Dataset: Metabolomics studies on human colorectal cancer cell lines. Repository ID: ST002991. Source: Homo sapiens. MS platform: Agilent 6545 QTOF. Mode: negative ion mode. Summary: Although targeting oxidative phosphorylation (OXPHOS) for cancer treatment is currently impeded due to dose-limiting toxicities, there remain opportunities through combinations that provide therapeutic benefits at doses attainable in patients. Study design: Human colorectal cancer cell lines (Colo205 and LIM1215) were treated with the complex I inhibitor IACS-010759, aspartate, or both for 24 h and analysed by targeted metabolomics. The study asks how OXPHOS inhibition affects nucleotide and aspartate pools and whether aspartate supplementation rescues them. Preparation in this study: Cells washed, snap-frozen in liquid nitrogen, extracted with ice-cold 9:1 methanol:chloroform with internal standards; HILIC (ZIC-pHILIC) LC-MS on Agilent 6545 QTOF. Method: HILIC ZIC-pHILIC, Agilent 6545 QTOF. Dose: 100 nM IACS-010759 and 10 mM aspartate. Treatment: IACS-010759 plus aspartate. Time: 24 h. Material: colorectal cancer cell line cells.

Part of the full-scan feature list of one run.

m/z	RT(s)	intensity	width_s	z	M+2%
656.793	1724	2.3e4	3	1	37
595.830	1724	2.3e4	4	-	-
95.981	1724	2.2e4	5	-	-
352.879	1724	2.0e4	6	1	-
570.834	1724	1.9e4	4	1	32
274.883	1724	1.9e4	6	-	-
96.976	1724	1.8e4	12	-	-
510.868	1724	1.7e4	4	1	29
638.783	1724	1.5e4	3	1	47
673.807	1724	1.5e4	3	-	-
430.858	1724	1.5e4	6	-	-
533.811	1724	1.4e4	4	-	-
640.831	1724	1.4e4	4	1	28
455.836	1724	1.4e4	4	-	-
666.826	1724	1.3e4	5	1	35
692.815	1724	1.3e4	3	1	34
318.886	1724	1.3e4	4	-	-
752.783	1724	1.3e4	3	1	37
257.924	1724	1.3e4	5	-	-
648.815	1724	1.2e4	4	1	33
490.802	1724	1.1e4	4	1	31
517.853	1725	4.3e4	4	-	-
370.867	1725	4.3e4	5	1	24
352.857	1725	4.1e4	5	1	21
700.800	1725	3.2e4	4	1	34
439.875	1725	2.6e4	4	-	-
198.954	1725	2.6e4	11	-	-
440.894	1725	2.6e4	5	-	-
412.823	1725	2.3e4	7	1	33
622.823	1725	2.3e4	4	1	33
500.863	1725	2.2e4	4	-	-
370.890	1725	2.2e4	6	1	-
499.840	1725	2.1e4	4	-	-
699.803	1725	2.0e4	4	-	-
233.924	1725	2.0e4	5	-	-
778.777	1725	1.9e4	4	1	42
234.923	1725	1.6e4	5	-	-
682.788	1725	1.4e4	4	1	-
621.825	1725	1.4e4	4	-	-
380.904	1725	1.3e4	5	1	20
544.845	1725	1.3e4	5	1	24
777.780	1725	1.2e4	3	-	-
292.890	1726	1.3e5	5	-	-
232.924	1726	1.3e5	5	-	-
292.911	1726	7.1e4	5	1	15
232.943	1726	6.6e4	5	-	-
310.902	1726	5.7e4	5	-	-
293.890	1726	2.6e4	5	-	-
294.889	1726	2.1e4	5	1	-
115.921	1726	1.5e4	5	-	-
198.970	1726	1.3e4	11	1	-
311.901	1726	1.3e4	5	-	-
126.905	1727	3.1e4	10	-	-
96.960	1727	2.5e4	20	-	-
126.919	1727	1.6e4	8	-	-
137.940	1727	1.1e4	22	-	-
471.941	1735	5.7e4	58	-	-
471.964	1740	3.1e4	36	1	-
135.945	1740	2.3e4	22	-	-
164.035	1740	1.4e4	109	-	-
135.959	1740	1.1e4	22	-	-
352.078	1741	2.7e5	78	-	-
526.042	1741	3.5e4	49	1	18
397.061	1741	1.1e4	80	1	-
354.078	1742	1.5e4	72	1	-
325.205	1742	1.3e4	88	1	-
417.096	1753	1.6e4	6	-	-
435.107	1755	3.1e4	8	-	-
417.095	1759	1.7e4	5	-	-
248.975	1761	1.3e7	141	-	-
249.995	1761	2.4e5	135	-	-
249.976	1766	4.1e5	135	1	-
471.964	1768	2.7e4	14	-	-
498.953	1770	2.4e4	58	-	-
353.078	1771	5.7e4	76	-	-
353.101	1771	2.9e4	77	-	-
526.066	1771	1.7e4	8	-	-
544.966	1795	1.2e4	67	-	-
435.107	1799	2.3e4	7	-	-
417.096	1802	2.1e4	15	-	-
417.096	1814	2.1e4	4	-	-
188.035	1818	3.1e4	3	1	-
180.989	1818	2.5e4	4	-	-
288.975	1818	2.2e4	3	-	-
130.993	1818	2.0e4	4	-	-
144.045	1818	2.0e4	5	-	-
188.051	1818	1.7e4	3	-	-
244.985	1818	1.4e4	5	-	-
223.170	1818	1.4e4	4	-	-
181.006	1818	1.3e4	4	-	-
194.988	1818	1.3e4	4	-	-
194.906	1818	1.2e4	6	-	-
288.995	1818	1.2e4	3	-	-
230.986	1818	6.3e4	3	1	-
280.983	1818	5.8e4	4	1	-
344.979	1818	4.6e4	4	1	-
231.005	1818	3.0e4	3	-	-
281.003	1818	2.9e4	4	-	-
338.972	1818	2.1e4	4	-	-
388.968	1818	2.1e4	3	-	-
538.959	1818	2.1e4	4	1	-
488.964	1818	1.9e4	3	-	-
444.973	1818	1.8e4	57	-	-
294.982	1818	1.8e4	3	-	-
438.966	1818	1.7e4	4	-	-
588.957	1818	1.2e4	4	-	-
380.977	1818	1.2e4	22	-	-
394.975	1819	3.1e4	10	1	-
126.905	1819	2.9e4	32	-	-
330.979	1819	2.5e4	9	-	-
344.999	1819	1.8e4	5	-	-
394.997	1819	1.6e4	10	-	-
94.981	1820	1.4e5	9	-	-
94.993	1820	7.1e4	9	-	-
417.074	1820	4.4e4	114	1	7
336.899	1820	3.3e4	6	-	-
311.168	1820	3.2e4	12	1	7
325.184	1820	3.1e4	9	-	-
526.043	1820	2.5e4	7	1	19
337.905	1820	2.3e4	72	-	-
252.998	1820	1.8e4	110	-	-
440.873	1820	1.7e4	8	1	25
172.958	1820	1.6e4	5	-	-
325.205	1820	1.5e4	9	1	-
311.187	1820	1.5e4	11	-	-
336.920	1820	1.5e4	9	-	-
126.919	1820	1.4e4	28	-	-
471.965	1820	1.4e4	7	-	-
115.921	1820	1.2e4	20	-	-
297.153	1820	1.2e4	9	1	-
396.865	1820	1.1e4	6	1	20
435.084	1820	6.5e4	112	1	-
435.107	1820	3.6e4	16	-	-
76.970	1820	2.7e4	9	-	-
339.199	1820	1.8e4	9	-	-
190.014	1820	1.3e4	128	-	-
76.981	1820	1.3e4	10	-	-
494.970	1820	1.3e4	68	-	-
252.014	1821	6.8e4	112	1	-
252.034	1821	3.6e4	114	-	-
434.100	1821	1.3e4	66	-	-
234.004	1823	2.1e4	122	1	-
1169.974	1824	4.2e4	135	-	-
283.264	1824	1.1e4	91	-	-
417.097	1841	2.0e4	7	-	-
805.987	1841	9.9e4	137	-	-
435.109	1842	1.8e4	4	-	-
827.988	1846	1.6e4	135	-	-
981.995	1849	9.5e5	119	1	-
806.990	1849	1.8e4	135	-	-
982.043	1850	3.9e5	29	-	-
435.108	1851	2.0e4	12	-	-
984.001	1856	3.2e4	135	-	-
417.097	1860	2.2e4	5	-	-
248.970	1865	1.0e5	3	-	-
248.989	1866	5.4e4	3	-	-
248.992	1925	3.5e5	20	-	-
248.973	1931	1.5e6	15	1	-
981.995	1931	6.8e4	8	-	-
